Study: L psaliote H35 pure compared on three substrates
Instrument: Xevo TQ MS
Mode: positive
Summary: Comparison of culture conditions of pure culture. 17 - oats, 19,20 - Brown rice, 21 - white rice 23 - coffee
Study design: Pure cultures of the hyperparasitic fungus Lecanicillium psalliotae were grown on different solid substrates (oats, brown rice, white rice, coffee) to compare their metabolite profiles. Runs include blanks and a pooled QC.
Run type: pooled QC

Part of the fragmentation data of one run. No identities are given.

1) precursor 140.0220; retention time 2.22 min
strong (>30%): 123.0444 115.0533 98.9631 95.0480 94.0667 67.0568 67.0503
medium (5-30%): 140.0237 138.0630 122.0586

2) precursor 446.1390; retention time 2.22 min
strong (>30%): 314.1246
medium (5-30%): 364.0456 334.0811 321.0401 315.1277 190.1065 146.0753 128.0741
weak (<5%): 428.1492 408.0149

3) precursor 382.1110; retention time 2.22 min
strong (>30%): 350.1190
medium (5-30%): 364.0922 351.1258 332.1057 302.0159 282.0966 237.1072 225.0748 180.0638 176.0869

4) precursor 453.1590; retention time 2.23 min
strong (>30%): 438.1955 437.1930 324.1062 154.0868
medium (5-30%): 391.1896 325.1093 278.1024 262.1107 135.0431 109.0283

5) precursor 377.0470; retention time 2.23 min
strong (>30%): 359.0768 359.0602 358.1780 349.1718 319.1262 312.1923 279.1353 278.0976 250.1051 163.0407

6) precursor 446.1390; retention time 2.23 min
strong (>30%): 364.0482 334.0926 314.1268 146.0813
medium (5-30%): 409.0229 363.0440 363.0227 346.0352 335.1045 262.1053

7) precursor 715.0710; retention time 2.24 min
strong (>30%): 361.1111
medium (5-30%): 495.0826 364.0423 363.0555 363.0336 362.1168 360.1067 199.0792 169.0506 163.0370

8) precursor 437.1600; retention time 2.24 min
strong (>30%): 419.1812 391.1863 324.1068 278.1021
medium (5-30%): 421.1694 392.1915 377.1688 325.1100 238.1074 140.0691

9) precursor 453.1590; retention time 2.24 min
strong (>30%): 437.1911 324.1044 154.0872
medium (5-30%): 438.1904 392.1868 391.1875 325.1125 324.1176 278.0993 262.1100

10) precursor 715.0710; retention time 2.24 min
strong (>30%): 363.0396 361.1082 318.0083
medium (5-30%): 711.0123 495.0796 362.1159 361.1292 277.0178 276.0090 199.0779

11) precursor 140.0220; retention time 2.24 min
strong (>30%): 123.0420 117.0497 98.9601 95.0488 69.0383 67.0536
medium (5-30%): 127.0527 112.0745 97.0661 94.0663

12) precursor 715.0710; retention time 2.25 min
strong (>30%): 361.1101
medium (5-30%): 617.1149 424.0432 363.0434 362.0924 321.0377 276.0201 222.0957 163.0338 162.0801

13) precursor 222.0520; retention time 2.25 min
strong (>30%): 162.0780 136.0624
medium (5-30%): 204.0878 180.0884 163.0798 135.0665 87.0442
weak (<5%): 189.0549 137.0628

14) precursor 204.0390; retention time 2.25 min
strong (>30%): 189.0546 162.0775
medium (5-30%): 190.0588 179.0722 163.0804 161.0598
weak (<5%): 136.0700 135.0711 122.0596 105.0708

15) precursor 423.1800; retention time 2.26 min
strong (>30%): 391.1866
medium (5-30%): 392.1877 292.1182 264.1229 252.0735
weak (<5%): 363.1900 333.1401 280.1198 206.0811

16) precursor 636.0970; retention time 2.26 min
strong (>30%): 474.0699
medium (5-30%): 476.0639 475.0737 444.0383 426.0255 409.0054 284.0194 282.0056 266.0110 163.0399

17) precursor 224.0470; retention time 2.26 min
strong (>30%): 208.0968 163.0802 137.0632
medium (5-30%): 207.0634 205.0881 189.0549 181.0909 164.0794 162.0777 136.0627

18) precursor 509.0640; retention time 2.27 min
strong (>30%): 474.0452 456.0320 430.0590 282.0043 193.0478
medium (5-30%): 492.0596 430.0202 404.0388 263.9979 237.9758

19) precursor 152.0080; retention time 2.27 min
strong (>30%): 136.0139 135.0300 133.0502 113.9637 110.0731 110.0328 109.0504 98.9776 81.0678
medium (5-30%): 136.0394

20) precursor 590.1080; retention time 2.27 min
strong (>30%): 572.1060 492.0580 466.0854 460.2043 459.1985 441.1891 420.0381 380.0673
medium (5-30%): 474.0522 457.1815

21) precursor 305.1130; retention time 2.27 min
strong (>30%): 305.1143 286.1120 263.9993 262.1134 222.9698
medium (5-30%): 287.0968 276.0546 221.9918 221.9813 152.9828

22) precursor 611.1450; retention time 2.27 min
strong (>30%): 593.1415 513.1027 511.1037 439.0794 284.0242
medium (5-30%): 595.1581 594.1431 512.0936 440.0744 366.0674

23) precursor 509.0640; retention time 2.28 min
strong (>30%): 492.0587 475.0548 474.0500 456.0367 430.0574 282.0079 266.0119 193.0493
medium (5-30%): 263.9931 237.9795

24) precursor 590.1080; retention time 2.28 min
strong (>30%): 574.1216 572.1132 466.0877 459.1959 420.0411 381.0832 381.0654 380.0694 364.0423 363.0459

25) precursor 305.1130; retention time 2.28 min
strong (>30%): 305.1095 290.1060 288.1288 286.1024 263.9947 248.1168 222.9716 188.0703
medium (5-30%): 262.1134 261.1184

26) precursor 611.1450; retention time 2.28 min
strong (>30%): 593.1439 513.1104 511.0991 439.0839
medium (5-30%): 594.1448 526.0327 512.1198 468.0966 366.0638 284.0247

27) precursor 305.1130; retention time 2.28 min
strong (>30%): 290.0713 288.1247 288.0967 286.1092 286.0966 286.0728 265.0685 265.0462 264.9955 222.9665

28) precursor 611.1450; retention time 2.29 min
strong (>30%): 593.1431 511.1041
medium (5-30%): 596.1581 595.1482 513.1142 439.0808 407.0602 366.0566 284.0230 224.9690

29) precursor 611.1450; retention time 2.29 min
strong (>30%): 594.1536 593.1664 593.1294 526.0383 513.1179 512.0920 511.0986 440.0888 366.0556 284.0229

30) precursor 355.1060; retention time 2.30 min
strong (>30%): 222.0991
medium (5-30%): 223.1012 180.0876 162.0778 136.0619
weak (<5%): 204.0875

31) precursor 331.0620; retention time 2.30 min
strong (>30%): 271.0777
medium (5-30%): 316.1214 314.1343 314.1140 312.1210 312.0909 288.1245 287.1120 284.0944 192.0659

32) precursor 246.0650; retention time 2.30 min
strong (>30%): 231.0824 230.1149 230.0792 229.0996 228.1028 218.1212 204.9991 202.0839 201.1037 162.9730

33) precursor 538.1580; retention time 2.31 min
strong (>30%): 408.1015 361.0961 331.0618 305.0484 297.0623 296.0595 254.0122 251.0352 223.0023
medium (5-30%): 378.1008

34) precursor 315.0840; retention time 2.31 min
strong (>30%): 300.1255 299.1147 298.1031 296.1034 296.0895 282.0942 271.1079 270.1128 255.1073 154.0148

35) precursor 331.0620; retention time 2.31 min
strong (>30%): 316.1169 314.1465 314.1140 314.0971 313.1218 301.1165 298.1079 291.9925 286.1109 185.1118

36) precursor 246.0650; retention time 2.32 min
strong (>30%): 231.0725 230.0852 230.0738 228.1031 228.0690 227.0750 205.1016 204.0694 202.0888 165.9554

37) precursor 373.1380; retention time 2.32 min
strong (>30%): 373.1400 242.0801
medium (5-30%): 358.1278 357.1356 356.1468 356.1067 354.1336 330.1700 328.1192 259.1032

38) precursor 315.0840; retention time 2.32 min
strong (>30%): 300.1233 299.1056 298.1144 298.0968 297.0970 296.0887 282.1111 274.1051 123.1180 102.0905

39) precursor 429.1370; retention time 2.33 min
strong (>30%): 411.1588 398.1497 393.1469 369.1451 351.1360 242.0482
medium (5-30%): 412.1593 399.1552 370.1499 309.1260

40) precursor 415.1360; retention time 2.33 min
strong (>30%): 415.1409 397.1595 288.1083 270.0968 124.0393
medium (5-30%): 398.1712 379.1524 271.1021 252.0851 242.0405

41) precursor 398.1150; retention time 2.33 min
strong (>30%): 398.1184 368.1391 361.0948 270.0951 266.0873
medium (5-30%): 379.1360 350.1303 319.0746 272.1048 242.0469

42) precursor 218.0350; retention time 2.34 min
strong (>30%): 202.0493 201.0485 200.0702 194.0809 190.0830 177.0655 176.0608 162.0822 141.0082 136.0702

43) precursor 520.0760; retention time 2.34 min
strong (>30%): 475.1673 473.1411 463.1624 445.1587 443.1342 391.1069 365.1262 363.1151 361.0976 346.0848

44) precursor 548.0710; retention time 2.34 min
strong (>30%): 530.0775 520.0836 518.1974 516.0436 463.0526 450.1668 419.1300 382.0752 337.0739 242.0501

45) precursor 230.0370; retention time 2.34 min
strong (>30%): 230.0396 216.0647 215.0569 214.0875 212.0901 212.0749 201.0705 188.0734 187.0398 173.0824

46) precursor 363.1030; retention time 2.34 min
strong (>30%): 334.1473 333.1491 331.1125 266.1225 252.1061 234.0759 218.1032 216.0877
medium (5-30%): 348.1669 334.1256

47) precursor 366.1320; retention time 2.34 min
strong (>30%): 366.1374 351.1405 350.1246 334.1470 266.1219 252.1045 236.1130 234.0744 209.0994 167.0696

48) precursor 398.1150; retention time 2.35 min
strong (>30%): 382.1475 381.1592 380.1374 361.0971 359.0949 338.1412 338.1003 270.0948 242.0399 140.0767

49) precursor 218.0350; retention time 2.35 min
strong (>30%): 202.1427 202.0785 201.0423 194.0916 194.0793 162.0759 160.0721
medium (5-30%): 202.0912 190.0842 176.0684

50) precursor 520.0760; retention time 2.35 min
strong (>30%): 503.2158 492.1697 491.1574 475.1592 473.1450 445.1485 441.1313 391.1003 365.1329 361.0920

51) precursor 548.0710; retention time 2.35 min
strong (>30%): 533.2006 533.1307 532.1336 520.0930 517.0758 445.0598 354.1709 315.1083 268.0867 230.1048

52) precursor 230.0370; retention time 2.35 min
strong (>30%): 215.0921 214.0892 212.0703 204.1014 202.0926 202.0768 201.0485 188.0710 174.0966
medium (5-30%): 186.0891

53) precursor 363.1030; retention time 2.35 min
strong (>30%): 363.0978 348.1595 346.1305 334.1410 266.1215 252.1026 218.1071 209.1003 164.0888
medium (5-30%): 345.1394

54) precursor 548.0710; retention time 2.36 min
strong (>30%): 533.1862 533.1412 532.1478 532.0795 530.0947 490.0804 391.0233 331.0280 202.1453 187.0941

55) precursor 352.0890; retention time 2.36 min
strong (>30%): 222.0990 136.0622
medium (5-30%): 223.1005 162.0784 137.0654
weak (<5%): 335.1490 180.0867

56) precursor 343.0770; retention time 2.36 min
strong (>30%): 325.1047 282.0983 275.1147 203.0812
medium (5-30%): 327.1262 326.1068 315.1205 300.1110 258.0878 164.0697

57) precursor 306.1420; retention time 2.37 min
strong (>30%): 288.1807 279.0503 251.0546 246.0989
medium (5-30%): 290.1013 247.1017 247.0809 246.1733 229.0758 201.0786

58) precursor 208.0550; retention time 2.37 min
strong (>30%): 194.0233 193.0673 193.0463 193.0329 192.0706 191.0341 190.0945 189.0525 189.0387 164.0709

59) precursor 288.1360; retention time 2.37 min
strong (>30%): 274.1064 273.1229 272.1306 272.0916 270.1114 270.0760 152.0724
medium (5-30%): 271.1142 247.0813 243.0671

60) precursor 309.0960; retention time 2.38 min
strong (>30%): 294.1329 291.1742 290.1059 280.0526 278.1011 276.0857 267.0548 248.1011 180.0887 136.0630

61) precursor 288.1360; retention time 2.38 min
strong (>30%): 274.1059 273.1249 272.1277 272.0924 271.0605 270.1127 247.0802 229.0965
medium (5-30%): 242.1150 152.0701

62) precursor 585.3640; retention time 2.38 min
strong (>30%): 545.0551 512.9310 467.3418 420.1232 385.2710 244.1040 203.1092 202.1099 145.0575 142.1271

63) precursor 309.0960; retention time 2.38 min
strong (>30%): 309.0949 294.0944 292.1487 292.1062 280.0544 278.1017 276.0876 136.0612
medium (5-30%): 295.1171 294.1270

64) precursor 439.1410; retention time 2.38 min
strong (>30%): 140.0712
medium (5-30%): 422.1371 400.9844 365.1693 340.1058 273.1243 266.0991 248.0932 153.0567 109.0299

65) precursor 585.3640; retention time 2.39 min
strong (>30%): 544.1124 496.1768 454.1988 441.1267 412.1492 356.1031 283.0897 243.1032 160.0715 118.1211

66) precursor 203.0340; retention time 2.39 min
strong (>30%): 188.0328
medium (5-30%): 188.0743 188.0632 184.0736 176.0719 175.0790 174.0958 174.0586 161.0684 147.0853

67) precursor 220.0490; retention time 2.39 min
strong (>30%): 204.0691 203.0701 202.0860 192.1026 177.0583 175.0780
medium (5-30%): 203.0929 201.0477 174.0968 164.1060

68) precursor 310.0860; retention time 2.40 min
strong (>30%): 278.1023
medium (5-30%): 295.1104 294.1028 292.1177 279.1019 249.1223 166.0524
weak (<5%): 296.1070 281.0577 136.0627

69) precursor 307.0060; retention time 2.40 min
strong (>30%): 279.0502 278.1018 251.0551
medium (5-30%): 296.1138 280.0543 276.0863 247.0236 246.1025 204.1005 191.0723

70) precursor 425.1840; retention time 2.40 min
strong (>30%): 406.2059 392.1897 293.1207
medium (5-30%): 409.1963 407.2051 313.1219 292.1195 265.1284 192.0644 154.0856

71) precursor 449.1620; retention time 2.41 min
strong (>30%): 430.1689 406.1858 388.1768 351.1410 335.1216 318.0974 195.0669 124.0404
medium (5-30%): 405.1759 251.1073

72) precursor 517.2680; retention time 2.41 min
strong (>30%): 517.2627 500.1744 418.1597 279.1368 275.1597 243.1321 145.0944 114.0619 113.0665 113.0585

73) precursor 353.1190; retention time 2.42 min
strong (>30%): 335.1476 222.0989
medium (5-30%): 336.1511 317.1388 273.1130 237.1118 193.0868 167.0704 162.0776 151.0759

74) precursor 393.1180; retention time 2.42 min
strong (>30%): 300.1096 216.0883
medium (5-30%): 377.1706 375.1878 375.1420 361.1268 343.1111 301.1110 240.0853 230.1024

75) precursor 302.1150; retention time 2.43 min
strong (>30%): 284.1497 256.1544 238.1442 220.1331
medium (5-30%): 242.1384 239.1466 224.1300 206.1166 196.1336 178.1231

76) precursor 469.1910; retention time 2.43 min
strong (>30%): 453.1832 324.1084 280.1175 278.1021 154.0871
medium (5-30%): 437.1862 423.2131 281.1213 238.1051 109.0272

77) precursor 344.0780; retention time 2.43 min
strong (>30%): 344.0791 328.1132 326.0987 325.1241 282.1022
medium (5-30%): 327.1357 316.0816 263.9970 240.0789 158.0591

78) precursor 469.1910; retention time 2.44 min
strong (>30%): 453.1900 324.1103 280.1168 154.0853
medium (5-30%): 454.1893 437.1933 423.2072 278.0960 262.1086 109.0276

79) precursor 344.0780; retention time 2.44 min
strong (>30%): 344.0763 328.0974
medium (5-30%): 330.1381 328.1204 326.1206 326.1014 325.1184 316.0818 176.0675 158.0623

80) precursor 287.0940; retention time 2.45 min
strong (>30%): 259.1447 245.0895 179.0346
medium (5-30%): 272.0888 271.1098 271.0622 270.1142 270.0790 231.0722 176.0686

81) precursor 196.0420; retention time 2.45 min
strong (>30%): 138.0668
medium (5-30%): 139.0688 110.0714

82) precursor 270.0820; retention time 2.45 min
strong (>30%): 256.0945 253.1012 252.0747 242.0825 230.0853 228.1000 227.0727 206.0766 188.1249 140.0716

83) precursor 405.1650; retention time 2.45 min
strong (>30%): 405.1664
medium (5-30%): 391.1900 390.1105 386.1293 363.1905 362.1921 347.1660 321.0295 264.1269 261.1231

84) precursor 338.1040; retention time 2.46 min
strong (>30%): 322.1423 297.0776 279.1340
medium (5-30%): 324.1001 323.1336 322.1155 321.1379 319.1360 278.1219 164.0951

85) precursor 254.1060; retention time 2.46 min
strong (>30%): 238.0515 236.0883 228.1008 214.0481 213.0945 213.0839 211.0882 188.1306 152.1255
medium (5-30%): 239.0854

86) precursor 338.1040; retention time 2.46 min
strong (>30%): 324.1141 322.1276 321.1264 320.1530 311.1504 298.0945 282.1003 278.0974 277.1168 164.0922

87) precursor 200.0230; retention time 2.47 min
strong (>30%): 183.0671 182.0757 172.0723 160.0769

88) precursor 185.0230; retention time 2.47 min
strong (>30%): 167.0602 166.0506
medium (5-30%): 170.0621 167.0343 161.0591 160.0732 157.0732 146.0644 145.0262 93.0295

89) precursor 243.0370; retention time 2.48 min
strong (>30%): 228.0642 226.0814 202.0917 200.0781 198.0691 183.0563 182.0806 172.0857 158.0833 140.0711

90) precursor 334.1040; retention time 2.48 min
strong (>30%): 317.1344 316.1337 291.1234 237.1129 234.0940 151.0765
medium (5-30%): 315.0944 292.1185 277.1189 273.1176

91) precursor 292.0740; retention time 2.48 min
strong (>30%): 276.0857 153.0547
medium (5-30%): 292.0739 278.0986 277.0867 274.1094 246.1680 232.0930 230.1174 210.1501

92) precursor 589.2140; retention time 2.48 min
strong (>30%): 571.1995 559.2117 459.1972 441.1959 440.1768 439.1731 427.1670 425.1591 325.1037 308.0795

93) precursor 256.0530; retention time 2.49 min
strong (>30%): 241.1054 240.0766 230.0867 229.0918 228.1022 213.0838 212.1068 212.0734 199.0857 174.0553

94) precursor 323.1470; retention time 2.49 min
strong (>30%): 309.1232 308.1013 307.1292 285.0993 278.1432 275.0215 263.1017 164.1052 123.0777 122.0715

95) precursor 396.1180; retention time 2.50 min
strong (>30%): 180.0881
medium (5-30%): 181.0905 162.0777
weak (<5%): 378.1459

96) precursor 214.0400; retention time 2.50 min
strong (>30%): 199.0616 198.0687 198.0482 196.0405 187.0870 172.0782 170.0601 168.0775 140.0712 135.0487

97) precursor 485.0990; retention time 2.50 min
strong (>30%): 423.1199 314.1279 229.0627 223.9649
medium (5-30%): 452.1403 399.1189 337.0847 282.0045 237.9783 203.0472

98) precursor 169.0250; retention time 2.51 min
strong (>30%): 151.0387 150.0562 142.0728 141.0760 128.0617 117.0674
medium (5-30%): 152.0410 151.0504 145.0643 144.0783

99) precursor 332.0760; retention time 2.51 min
strong (>30%): 317.1338 316.1395 316.1207 316.0738 314.1391 314.1012 313.1180 288.1292 234.0975 221.0942

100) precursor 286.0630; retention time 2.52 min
strong (>30%): 272.0977 270.1127 269.1269 269.0959 268.0991 267.1121 260.1136 244.0978 240.1000 230.0749
